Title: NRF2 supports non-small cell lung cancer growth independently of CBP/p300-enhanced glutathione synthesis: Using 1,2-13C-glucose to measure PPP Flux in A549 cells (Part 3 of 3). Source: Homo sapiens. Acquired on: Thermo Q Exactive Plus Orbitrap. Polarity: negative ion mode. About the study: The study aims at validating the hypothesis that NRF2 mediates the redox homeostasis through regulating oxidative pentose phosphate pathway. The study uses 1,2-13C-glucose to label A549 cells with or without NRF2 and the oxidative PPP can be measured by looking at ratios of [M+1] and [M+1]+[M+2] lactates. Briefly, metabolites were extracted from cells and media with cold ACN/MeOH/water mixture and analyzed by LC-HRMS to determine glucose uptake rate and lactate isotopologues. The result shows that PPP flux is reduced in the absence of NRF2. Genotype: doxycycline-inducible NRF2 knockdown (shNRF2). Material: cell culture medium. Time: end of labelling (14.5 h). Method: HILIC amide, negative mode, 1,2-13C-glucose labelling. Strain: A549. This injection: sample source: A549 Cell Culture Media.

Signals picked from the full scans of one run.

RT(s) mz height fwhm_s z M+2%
123 284.775 1.1e5 3 - -
123 323.020 9.5e4 3 - -
123 233.034 8.1e4 5 - -
123 314.083 8.1e4 10 - -
123 221.970 7.8e4 8 - -
123 279.960 7.3e4 2 - -
123 169.833 1.5e6 13 - -
123 132.899 1.0e6 9 - -
123 103.972 6.9e5 2 - -
123 371.104 3.8e5 3 1 40
123 162.841 3.0e5 3 - -
123 238.913 2.8e5 2 - -
123 105.969 2.2e5 2 - -
123 60.019 2.0e5 2 - -
123 173.828 2.0e5 13 - -
123 150.889 1.2e5 3 - -
123 214.020 1.2e5 4 - -
123 262.784 8.8e4 2 - -
123 161.935 8.2e4 3 - -
123 245.043 7.4e4 4 - -
123 270.798 7.1e4 3 - -
123 119.034 1.4e6 2 - -
123 220.970 4.6e5 9 - -
123 116.971 3.1e5 3 - -
123 314.995 1.8e5 21 - -
123 304.013 1.6e5 7 1 -
123 138.038 1.2e5 5 - -
123 187.097 1.1e5 5 - -
123 195.810 8.4e4 4 - -
123 344.075 7.9e4 10 - -
123 173.885 7.8e4 5 - -
123 185.045 7.4e4 5 - -
123 166.860 6.8e4 2 - -
123 346.117 6.8e4 2 - -
124 128.891 6.4e5 3 - -
124 222.968 2.5e5 10 - -
124 201.036 1.1e5 3 - -
124 278.758 8.2e4 4 - -
124 255.196 7.4e4 3 - -
124 206.822 6.9e4 3 - -
